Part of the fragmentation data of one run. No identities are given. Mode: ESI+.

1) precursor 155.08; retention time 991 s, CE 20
110.08;100%

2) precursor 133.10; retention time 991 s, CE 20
70.07;100%
71.07;5%
115.09;2%
116.08;19%

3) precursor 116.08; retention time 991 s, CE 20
70.07;100%
71.07;4%
116.08;9%

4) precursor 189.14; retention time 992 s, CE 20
84.08;100%
144.12;71%
172.11;23%
189.14;57%

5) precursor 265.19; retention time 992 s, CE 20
70.07;20%
115.09;15%
116.08;57%
117.08;4%
133.10;100%
134.11;4%

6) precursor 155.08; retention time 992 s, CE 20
110.08;100%

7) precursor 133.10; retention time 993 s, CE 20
70.07;100%
71.07;5%
116.08;16%

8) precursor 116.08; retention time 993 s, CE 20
70.07;100%
116.08;9%

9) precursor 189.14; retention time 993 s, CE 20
84.09;100%
130.09;29%
144.12;59%
189.14;56%

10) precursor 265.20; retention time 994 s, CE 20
70.07;23%
115.09;14%
116.08;56%
117.08;4%
133.10;100%
134.11;6%

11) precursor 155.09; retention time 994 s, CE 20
110.08;100%

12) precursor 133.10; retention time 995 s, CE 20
70.07;100%
71.07;5%
116.08;17%

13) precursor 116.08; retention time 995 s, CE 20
70.07;100%
71.07;3%
116.08;14%

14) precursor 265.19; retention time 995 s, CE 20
70.07;23%
115.09;15%
116.08;55%
117.08;3%
133.10;100%
134.11;7%

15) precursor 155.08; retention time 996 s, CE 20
110.08;100%

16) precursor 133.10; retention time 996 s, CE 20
70.07;100%
71.07;3%
116.08;17%

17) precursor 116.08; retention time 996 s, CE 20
70.07;100%
71.07;5%
116.08;11%

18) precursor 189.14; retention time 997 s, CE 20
84.09;100%
130.09;20%
144.12;70%
189.14;49%

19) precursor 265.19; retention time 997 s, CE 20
70.07;25%
115.09;12%
116.08;61%
117.08;2%
133.10;100%
134.11;6%

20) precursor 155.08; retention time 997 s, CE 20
110.08;100%

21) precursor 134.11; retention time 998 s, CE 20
70.07;100%
71.07;5%
116.08;19%

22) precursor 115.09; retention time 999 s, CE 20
70.07;100%
71.07;7%

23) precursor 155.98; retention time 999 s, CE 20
110.08;100%

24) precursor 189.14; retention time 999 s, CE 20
84.09;100%
130.09;23%
144.12;68%
172.11;15%
189.14;46%

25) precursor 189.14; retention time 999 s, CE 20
84.09;100%
86.10;13%
130.09;38%
144.12;80%
189.14;51%

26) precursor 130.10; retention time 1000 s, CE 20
70.07;100%
84.09;2%
116.08;20%

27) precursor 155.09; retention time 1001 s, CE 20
110.08;100%

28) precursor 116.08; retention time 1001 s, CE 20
70.07;100%
71.07;5%
116.08;16%

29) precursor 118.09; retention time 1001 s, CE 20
70.07;100%
71.07;15%
116.07;16%
118.09;51%

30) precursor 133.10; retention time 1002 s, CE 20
70.07;100%
71.07;4%
116.08;19%

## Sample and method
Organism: Homo sapiens
Acquired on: Bruker Impact II QqTOF
Study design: Serum metabolomics of adults with NAFLD-related cirrhosis, grouped as compensated or decompensated at baseline. The study asks whether serum metabolic signatures support gut microbial signatures of hepatic decompensation.
Preparation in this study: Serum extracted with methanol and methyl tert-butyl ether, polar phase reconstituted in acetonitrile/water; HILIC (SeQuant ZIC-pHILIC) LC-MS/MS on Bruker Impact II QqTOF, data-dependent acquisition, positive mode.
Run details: material: serum; clinical group: decompensated NAFLD-related cirrhosis; method: HILIC; SeQuant ZIC-pHILIC Column; Bruker Impact II QqTOF; chromatography: HILIC; SeQuant ZIC-pHILIC Column
Title: Cirrhosis-related metabolomics study
